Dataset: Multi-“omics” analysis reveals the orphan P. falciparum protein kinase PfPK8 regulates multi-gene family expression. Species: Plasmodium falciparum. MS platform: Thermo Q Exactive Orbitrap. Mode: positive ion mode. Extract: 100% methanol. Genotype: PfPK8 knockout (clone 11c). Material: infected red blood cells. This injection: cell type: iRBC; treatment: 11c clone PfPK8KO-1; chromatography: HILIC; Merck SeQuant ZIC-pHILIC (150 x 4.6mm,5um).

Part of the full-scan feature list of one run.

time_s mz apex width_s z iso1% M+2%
501 667.341 2.7e5 27 - - -
501 865.579 1.6e5 35 - - -
501 200.098 1.5e5 12 - - -
501 600.404 1.4e5 10 - - -
502 146.081 5.6e5 61 - - -
502 340.216 5.1e5 7 2 44 -
502 104.071 4.2e5 59 - - -
502 148.043 3.3e5 40 - - -
502 669.437 2.4e5 8 - - -
502 453.276 2.1e5 8 - - -
502 343.306 1.7e5 13 - - -
502 304.175 1.6e5 13 - - -
502 175.108 1.5e5 11 - - -
502 274.165 1.4e5 16 - - -
502 193.122 1.2e5 10 - - -
503 161.096 3.5e5 58 - - -
503 251.164 3.0e5 14 - - -
503 212.112 2.1e5 19 - - -
503 163.075 1.3e5 8 - - -
506 766.537 2.1e5 39 - - -
506 300.706 1.5e5 9 - - -
507 220.118 6.1e5 33 1 6 -
507 457.233 4.3e5 26 - - -
508 440.250 4.4e5 66 - - -
508 226.144 1.6e5 16 - - -
508 668.343 1.2e5 13 - - -
509 300.203 3.6e5 20 - - -
509 356.755 1.2e5 7 - - -
510 340.303 4.1e5 6 - - -
510 251.070 2.2e5 33 - - -
510 318.191 1.8e5 7 - - -
510 141.091 1.6e5 7 - - -
510 372.126 1.5e5 3 - - -
510 216.179 1.5e5 11 - - -
510 307.213 1.5e5 5 - - -
510 227.199 1.3e5 6 - - -
513 100.076 8.4e5 11 - - -
513 218.139 1.3e5 28 - - -
514 303.153 5.3e5 41 - - -
514 87.624 1.5e5 13 - - -
514 196.105 1.4e5 10 - - -
515 192.138 2.0e5 37 - - -
515 100.112 1.9e5 10 - - -
516 239.059 1.7e5 11 - - -
516 157.086 1.5e5 8 - - -
517 123.080 1.8e5 15 - - -
517 356.755 1.8e5 4 - - -
517 213.178 1.2e5 7 - - -
518 325.321 2.1e5 11 - - -
518 351.251 1.6e5 10 - - -
518 246.133 1.4e5 10 - - -
518 414.292 1.3e5 4 - - -
519 170.092 1.5e5 9 - - -
520 128.071 1.3e6 94 - - -
520 284.331 1.2e6 55 1 27 -
520 132.065 7.2e5 42 - - -
520 250.188 2.7e5 65 - - -
520 249.108 2.4e5 17 - - -
520 540.249 2.2e5 14 - - -
520 261.145 1.7e5 35 - - -
520 240.141 1.6e5 13 - - -
520 134.081 1.5e5 5 - - -
520 150.112 1.4e5 21 - - -
520 458.236 1.4e5 15 - - -
520 294.206 1.3e5 10 - - -
520 263.084 1.3e5 19 - - -
521 100.076 8.8e5 9 - - -
521 409.211 3.7e5 31 1 38 -
521 219.098 3.4e5 56 - - -
521 245.095 2.4e5 10 - - -
522 97.065 1.3e5 18 - - -
523 387.187 3.3e5 23 - - -
523 88.075 2.0e5 15 - - -
523 239.159 1.5e5 6 - - -
523 622.286 1.3e5 16 - - -
524 377.145 6.2e5 11 1 25 -
524 300.706 1.8e5 12 - - -
524 216.179 1.6e5 21 - - -
524 155.106 1.3e5 20 - - -
525 247.144 9.2e5 13 - - -
525 268.191 6.6e5 93 - - -
525 214.090 5.4e5 78 - - -
525 179.107 5.2e5 19 - - -
525 244.263 2.5e5 18 - - -
525 200.098 2.2e5 5 - - -
525 615.244 1.9e5 11 - - -
526 314.280 6.3e5 69 - - -
526 223.097 4.2e5 68 - - -
526 248.149 3.8e5 13 - - -
526 239.003 2.6e5 11 - - -
526 244.202 2.5e5 8 - - -
526 224.128 1.9e5 26 - - -
526 517.159 1.9e5 13 - - -
526 265.179 1.9e5 10 - - -
526 290.160 1.7e5 10 - - -
526 625.285 1.6e5 10 - - -
526 452.360 1.5e5 11 - - -
527 956.636 4.1e5 14 1 47 -
527 526.874 3.6e5 23 - - -
527 195.065 1.4e5 18 - - -
528 177.091 2.9e5 4 - - -
528 348.774 2.0e5 7 - - -
529 501.185 2.7e5 22 - - -
529 340.204 1.8e5 13 - - -
529 272.161 1.7e5 17 - - -
530 104.107 1.6e5 5 - - -
531 349.264 1.9e5 6 - - -
532 111.044 2.8e5 69 - - -
532 158.154 2.1e5 5 - - -
532 343.307 1.8e5 5 - - -
533 984.666 3.6e5 29 - - -
533 371.363 2.8e5 24 - - -
534 656.300 3.4e5 21 - - -
535 239.059 6.6e5 8 - - -
535 144.138 4.5e5 74 - - -
535 114.055 2.7e5 6 - - -
535 419.316 2.7e5 8 - - -
535 114.091 2.4e5 14 - - -
535 255.146 2.3e5 9 - - -
535 598.417 2.3e5 3 - - -
535 484.243 2.2e5 11 - - -
535 334.186 2.2e5 7 - - -
535 453.239 2.1e5 9 - - -
535 233.915 1.9e5 5 - - -
536 259.165 1.2e6 77 1 17 -
536 235.689 4.2e5 17 - - -
536 217.107 3.6e5 80 - - -
536 370.200 2.8e5 29 - - -
536 151.096 2.5e5 9 - - -
536 985.669 2.4e5 24 - - -
536 212.105 1.3e5 5 - - -
537 515.161 1.0e6 42 1 27 -
537 500.189 6.6e5 26 - - -
537 300.203 4.5e5 6 - - -
537 172.170 2.8e5 6 - - -
537 192.138 2.6e5 9 - - -
537 304.175 2.0e5 7 - - -
537 167.107 2.0e5 7 - - -
538 195.102 1.2e6 139 - - -
538 177.127 5.0e5 13 - - -
538 299.713 4.3e5 17 - - -
538 284.221 2.2e5 7 - - -
539 340.304 6.3e5 13 - - -
539 581.259 3.8e5 10 - - -
539 251.164 3.3e5 6 - - -
539 451.197 2.4e5 14 - - -
539 605.550 2.0e5 6 - - -
540 194.118 2.3e5 8 - - -
540 225.098 2.2e5 18 - - -
543 240.083 4.0e5 8 - - -
543 100.112 2.6e5 18 - - -
543 235.172 1.5e5 26 - - -
544 239.008 6.9e5 13 - - -
544 599.402 3.5e5 8 - - -
544 353.352 1.7e5 22 - - -
544 123.080 1.3e5 8 - - -
545 1072.950 2.5e5 7 - - -
546 477.262 7.8e5 15 - - -
546 312.265 3.4e5 18 - - -
547 738.288 8.4e5 48 - - -
547 268.104 7.2e5 12 - - -
547 244.201 2.9e5 7 - - -
547 581.297 2.8e5 7 - - -
547 958.392 1.5e5 8 - - -
547 212.111 1.4e5 6 - - -
548 239.151 1.3e6 9 - - -
548 506.202 2.4e5 9 - - -
549 239.059 1.2e6 8 - - -
549 443.223 3.3e5 6 - - -
551 88.075 4.8e5 9 - - -
551 340.303 4.6e5 7 - - -
551 720.295 4.5e5 12 - - -
551 412.305 1.6e5 9 - - -
551 166.050 1.5e5 9 - - -
552 936.411 5.6e5 10 1 63 -
552 853.502 5.3e5 10 - - -
552 242.115 1.7e5 19 - - -
553 845.342 3.2e5 6 - - -
554 482.197 1.4e5 7 - - -
556 477.318 3.4e5 14 - - -
557 413.207 5.3e5 27 - - -
558 216.159 1.8e5 9 - - -
558 88.076 6.5e5 5 - - -
558 144.138 5.0e5 4 - - -
558 169.086 5.0e5 6 - - -
558 241.075 3.7e5 15 - - -
558 964.893 2.7e5 9 - - -
559 213.098 6.5e5 90 - - -
559 440.251 1.8e5 16 - - -
560 298.151 5.2e5 10 - - -
560 240.142 4.1e5 17 - - -
560 239.166 3.7e5 16 - - -
560 493.243 2.0e5 7 - - -
560 166.050 2.0e5 10 - - -
561 239.196 8.4e5 11 - - -
562 739.285 6.5e5 18 - - -
562 250.188 3.3e5 12 - - -
562 242.114 2.9e5 11 - - -
562 476.932 2.1e5 11 - - -
562 332.331 1.6e5 7 - - -
